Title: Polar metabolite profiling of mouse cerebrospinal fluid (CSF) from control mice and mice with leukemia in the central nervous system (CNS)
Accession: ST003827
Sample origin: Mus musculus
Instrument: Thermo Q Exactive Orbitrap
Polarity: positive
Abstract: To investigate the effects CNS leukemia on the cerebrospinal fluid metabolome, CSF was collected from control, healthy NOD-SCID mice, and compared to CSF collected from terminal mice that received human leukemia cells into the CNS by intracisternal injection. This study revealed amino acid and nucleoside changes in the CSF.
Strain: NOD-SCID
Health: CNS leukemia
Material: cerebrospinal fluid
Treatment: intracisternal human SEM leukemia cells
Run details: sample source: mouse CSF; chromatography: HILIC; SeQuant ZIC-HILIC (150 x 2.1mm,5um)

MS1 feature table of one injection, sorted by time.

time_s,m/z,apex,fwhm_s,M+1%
135,143.007,7.3e5,27,-
136,151.086,2.0e6,16,-
136,221.169,1.4e6,11,-
136,272.185,1.0e6,21,-
136,388.071,9.0e5,19,-
136,357.162,7.9e5,19,-
138,312.099,1.6e6,11,-
138,181.079,1.3e6,8,-
138,270.088,8.5e5,11,-
138,354.138,7.9e5,19,-
140,352.141,2.0e6,21,-
140,222.031,2.0e6,19,-
140,342.109,1.8e6,21,-
140,321.116,9.1e5,18,-
141,242.093,1.9e6,19,-
141,224.055,1.4e6,13,-
141,344.106,7.7e5,13,-
143,240.179,1.9e6,21,-
143,221.024,1.0e6,19,-
143,212.149,9.1e5,13,-
143,279.089,9.0e5,16,-
143,106.065,7.4e5,18,-
143,191.062,6.5e5,19,-
144,679.270,2.2e6,13,36
144,219.094,2.2e6,21,-
144,225.048,2.0e6,19,-
144,196.126,1.7e6,11,-
144,116.062,1.4e6,11,-
144,323.114,8.0e5,13,-
144,472.194,7.3e5,13,-
144,167.154,5.6e5,32,-
144,243.072,5.3e5,19,-
144,132.102,4.4e5,19,-
146,138.994,1.9e6,27,-
146,441.213,1.9e6,18,38
146,238.082,1.7e6,6,-
146,249.086,1.6e6,21,-
146,477.189,1.5e6,14,-
146,241.076,1.4e6,14,-
146,228.096,1.2e6,16,-
146,141.070,1.0e6,16,-
146,589.187,9.8e5,13,-
146,221.096,9.2e5,13,-
146,117.070,8.4e5,16,-
146,242.062,8.2e5,11,-
146,395.173,6.7e5,19,-
146,140.991,5.4e5,8,-
146,181.097,5.1e5,70,-
146,147.091,5.1e5,14,-
146,111.044,5.0e5,11,-
146,149.015,4.7e5,16,-
148,167.073,1.6e6,6,-
148,142.077,1.4e6,21,-
148,221.020,1.0e6,11,-
148,211.045,7.0e5,22,-
148,191.081,6.4e5,11,-
148,85.039,6.2e5,19,-
148,143.081,4.9e5,10,-
148,169.133,3.9e5,16,-
149,201.098,7.8e5,24,-
149,414.138,7.0e5,11,-
149,167.023,5.1e5,16,-
151,339.109,2.3e6,37,29
151,238.111,1.6e6,27,-
151,114.066,7.7e5,27,-
151,172.096,7.3e5,11,-
151,135.055,4.9e5,32,-
151,222.052,4.8e5,8,-
151,163.075,3.0e5,26,-
152,181.026,1.6e6,11,-
152,283.029,1.4e6,32,-
152,214.107,1.4e6,18,-
152,340.144,9.8e5,11,-
152,199.071,6.9e5,10,-
152,193.078,6.8e5,16,-
152,150.055,6.5e5,14,-
152,345.162,6.4e5,27,-
152,198.052,4.2e5,10,-
152,123.091,3.7e5,10,-
154,136.063,2.3e6,16,-
154,172.133,1.9e6,24,-
154,168.078,1.8e6,14,-
154,167.074,1.7e6,13,-
154,120.068,1.6e6,18,-
154,253.191,1.3e6,19,-
154,413.125,1.2e6,16,-
154,219.108,1.2e6,19,-
154,271.054,1.2e6,13,-
154,308.069,7.6e5,27,-
154,234.076,7.4e5,13,-
154,167.091,7.2e5,13,-
154,124.076,7.2e5,11,-
154,395.063,6.9e5,22,-
154,294.213,6.2e5,14,-
154,399.170,5.4e5,35,-
154,377.188,5.3e5,24,-
154,263.094,4.1e5,21,-
154,241.071,3.8e5,14,-
154,300.199,3.6e5,18,-
154,278.182,3.4e5,14,-
154,429.194,3.4e5,8,-
154,324.090,3.3e5,34,-
154,232.108,3.1e5,19,-
156,157.072,1.9e6,19,-
156,97.076,1.8e6,16,-
156,273.130,1.2e6,24,-
156,148.087,8.8e5,45,-
156,222.095,5.8e5,16,-
156,271.114,4.7e5,18,-
156,313.136,4.6e5,11,-
156,243.182,3.2e5,24,-
156,196.080,2.9e5,14,-
157,127.039,3.3e5,18,-
157,275.105,2.9e5,45,-
157,378.245,2.0e5,10,-
159,240.070,2.0e6,13,-
159,242.102,6.6e5,46,-
159,183.113,6.1e5,27,-
159,227.055,5.9e5,18,-
159,483.202,2.2e5,14,-
160,279.097,1.8e6,22,-
160,253.100,1.6e6,40,-
160,189.098,1.3e6,22,-
160,155.118,8.2e5,14,-
160,350.214,8.2e5,22,-
160,256.073,6.8e5,24,-
160,113.034,5.0e5,10,-
160,327.137,4.7e5,19,-
160,157.170,3.9e5,26,-
160,197.128,3.9e5,24,-
160,322.102,3.7e5,51,-
160,380.224,3.7e5,19,-
160,394.289,3.5e5,13,-
160,156.138,3.3e5,21,-
160,501.226,3.0e5,11,-
160,229.162,2.3e5,11,-
160,272.112,2.3e5,16,-
162,168.123,2.4e6,16,-
162,127.050,1.6e6,13,-
162,116.016,1.4e6,13,-
162,187.082,1.2e6,21,-
162,110.060,8.8e5,14,-
162,295.092,6.9e5,38,-
162,89.060,6.2e5,26,-
162,218.102,4.7e5,19,-
162,175.086,3.8e5,19,-
162,222.039,3.8e5,51,-
162,280.128,3.0e5,48,-
162,263.102,2.8e5,13,-
162,265.190,2.3e5,8,-
164,182.081,2.1e6,51,-
164,165.048,1.2e6,16,-
164,170.100,7.4e5,22,-
164,196.154,5.3e5,16,-
164,208.016,2.4e5,11,-
165,170.044,5.5e5,21,-
165,460.268,4.3e5,43,-
165,161.071,3.5e5,26,-
165,174.112,3.2e5,18,-
165,188.055,2.6e5,22,-
165,251.122,2.6e5,21,-
165,252.086,2.4e5,13,-
165,279.206,1.8e5,16,-
167,131.081,8.0e5,16,-
167,360.180,5.8e5,21,-
167,205.097,5.7e5,14,-
167,233.091,4.5e5,43,-
167,229.104,4.4e5,30,-
167,172.079,3.0e5,14,-
167,310.111,2.5e5,19,-
168,252.105,1.0e6,26,-
168,140.034,8.4e5,18,-
168,213.123,6.5e5,42,-
168,166.049,5.7e5,51,-
168,293.156,4.1e5,24,-
168,234.206,4.1e5,27,-
168,291.140,3.7e5,27,-
168,188.128,3.1e5,22,-
168,300.107,3.0e5,102,-
168,249.134,2.8e5,43,-
168,87.092,2.5e5,14,-
168,502.040,2.2e5,13,-
168,314.086,2.1e5,10,-
170,154.097,1.2e6,19,-
170,278.113,5.9e5,45,-
170,149.023,3.9e5,122,-
172,299.087,7.8e5,22,-
172,182.044,6.1e5,27,-
172,202.107,4.9e5,35,-
172,304.138,2.4e5,18,-
173,100.076,2.2e6,22,-
173,324.146,1.5e6,27,-
173,133.076,1.5e6,27,-
173,124.063,1.4e6,38,-
173,150.102,1.2e6,22,-
173,109.076,1.1e6,27,-
173,179.081,1.1e6,48,-
173,96.044,1.1e6,13,-
173,182.092,9.8e5,22,-
173,211.107,8.1e5,26,-
